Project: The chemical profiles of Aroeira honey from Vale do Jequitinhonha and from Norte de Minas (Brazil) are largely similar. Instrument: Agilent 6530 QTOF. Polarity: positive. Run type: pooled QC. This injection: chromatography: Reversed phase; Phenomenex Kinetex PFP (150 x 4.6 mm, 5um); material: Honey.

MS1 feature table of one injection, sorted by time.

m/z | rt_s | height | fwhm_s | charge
233.077 | 661 | 1.3e3 | 3 | -
163.115 | 662 | 1.6e3 | 5 | -
151.074 | 662 | 1.1e3 | 22 | -
549.214 | 662 | 1.0e3 | 8 | -
355.172 | 662 | 4.6e3 | 5 | -
139.111 | 662 | 3.0e3 | 4 | -
265.023 | 662 | 1.2e3 | 11 | -
207.137 | 662 | 1.2e3 | 6 | -
408.155 | 663 | 1.2e3 | 4 | -
149.094 | 663 | 1.1e3 | 11 | -
209.111 | 663 | 2.9e3 | 5 | -
297.239 | 663 | 2.6e3 | 19 | -
121.096 | 663 | 1.2e3 | 4 | -
152.902 | 663 | 1.1e3 | 11 | -
331.169 | 663 | 1.1e3 | 5 | -
281.134 | 663 | 1.1e3 | 9 | -
248.134 | 663 | 1.1e3 | 5 | -
323.140 | 664 | 4.0e3 | 5 | -
129.069 | 664 | 1.7e3 | 5 | -
147.079 | 664 | 1.6e3 | 10 | -
281.138 | 664 | 1.5e3 | 9 | -
105.034 | 664 | 1.4e3 | 10 | -
185.072 | 664 | 1.1e3 | 5 | -
245.092 | 664 | 4.2e3 | 4 | -
227.117 | 664 | 3.6e3 | 4 | -
203.045 | 664 | 2.8e3 | 3 | -
247.087 | 664 | 2.1e3 | 9 | -
503.191 | 664 | 1.4e3 | 7 | -
339.135 | 664 | 1.1e3 | 6 | -
482.264 | 665 | 1.7e3 | 4 | -
363.111 | 665 | 1.2e3 | 15 | -
403.132 | 665 | 1.1e3 | 4 | -
345.154 | 665 | 3.8e3 | 7 | 1
401.116 | 665 | 1.6e3 | 8 | 1
347.167 | 665 | 1.6e3 | 6 | -
133.064 | 665 | 1.2e3 | 5 | -
307.111 | 665 | 1.1e3 | 7 | -
223.063 | 665 | 1.1e3 | 13 | -
387.097 | 666 | 2.9e3 | 4 | 1
217.105 | 666 | 1.6e3 | 23 | -
446.797 | 666 | 1.3e3 | 42 | -
287.055 | 666 | 1.2e3 | 6 | -
243.941 | 666 | 1.1e3 | 21 | -
127.040 | 666 | 1.1e3 | 9 | -
162.111 | 666 | 1.1e3 | 8 | -
365.112 | 666 | 3.2e3 | 4 | -
228.065 | 666 | 2.0e3 | 4 | -
267.115 | 666 | 1.9e3 | 3 | -
407.128 | 666 | 1.6e3 | 4 | -
203.080 | 666 | 1.6e3 | 5 | -
388.167 | 666 | 1.5e3 | 6 | -
351.137 | 667 | 2.0e3 | 5 | -
221.089 | 667 | 1.6e3 | 4 | -
201.079 | 667 | 1.5e3 | 11 | -
281.065 | 667 | 1.6e3 | 5 | -
391.128 | 667 | 1.2e3 | 6 | -
279.158 | 668 | 1.2e3 | 3 | -
299.110 | 668 | 1.2e3 | 4 | -
420.201 | 668 | 1.2e3 | 8 | -
150.127 | 668 | 2.3e3 | 4 | -
285.128 | 668 | 2.1e3 | 5 | -
344.149 | 668 | 2.1e3 | 8 | -
401.176 | 668 | 1.3e3 | 10 | -
207.030 | 668 | 1.1e3 | 9 | -
287.145 | 669 | 1.8e3 | 15 | -
217.048 | 669 | 1.3e3 | 7 | -
133.050 | 669 | 1.3e3 | 11 | -
657.365 | 669 | 2.7e3 | 5 | 1
261.130 | 669 | 1.9e3 | 33 | -
162.055 | 669 | 1.1e3 | 16 | -
444.243 | 670 | 2.6e3 | 6 | -
294.132 | 670 | 2.3e3 | 7 | -
114.066 | 670 | 1.7e3 | 7 | -
348.158 | 670 | 1.4e3 | 2 | -
335.141 | 670 | 1.2e3 | 9 | -
234.146 | 670 | 1.2e3 | 11 | -
105.069 | 670 | 3.0e3 | 6 | -
340.178 | 670 | 2.9e3 | 5 | -
123.116 | 670 | 2.5e3 | 8 | -
120.045 | 670 | 1.6e3 | 7 | -
347.170 | 670 | 1.1e3 | 3 | -
151.111 | 671 | 3.3e3 | 6 | -
137.096 | 671 | 2.6e3 | 13 | -
133.101 | 671 | 2.4e3 | 6 | -
373.184 | 671 | 1.5e3 | 5 | -
148.040 | 671 | 1.5e3 | 6 | -
169.121 | 671 | 1.5e3 | 6 | -
517.223 | 671 | 1.3e3 | 7 | -
127.037 | 671 | 1.3e3 | 9 | -
191.143 | 671 | 1.2e3 | 5 | -
149.113 | 671 | 1.2e3 | 12 | -
221.078 | 671 | 1.1e3 | 9 | -
376.230 | 671 | 1.1e3 | 4 | -
289.125 | 671 | 1.1e3 | 8 | -
362.218 | 671 | 2.8e3 | 4 | -
150.111 | 671 | 2.0e3 | 8 | -
182.189 | 671 | 1.7e3 | 9 | -
445.174 | 671 | 1.6e3 | 6 | -
331.174 | 671 | 1.6e3 | 5 | -
415.127 | 671 | 1.5e3 | 6 | -
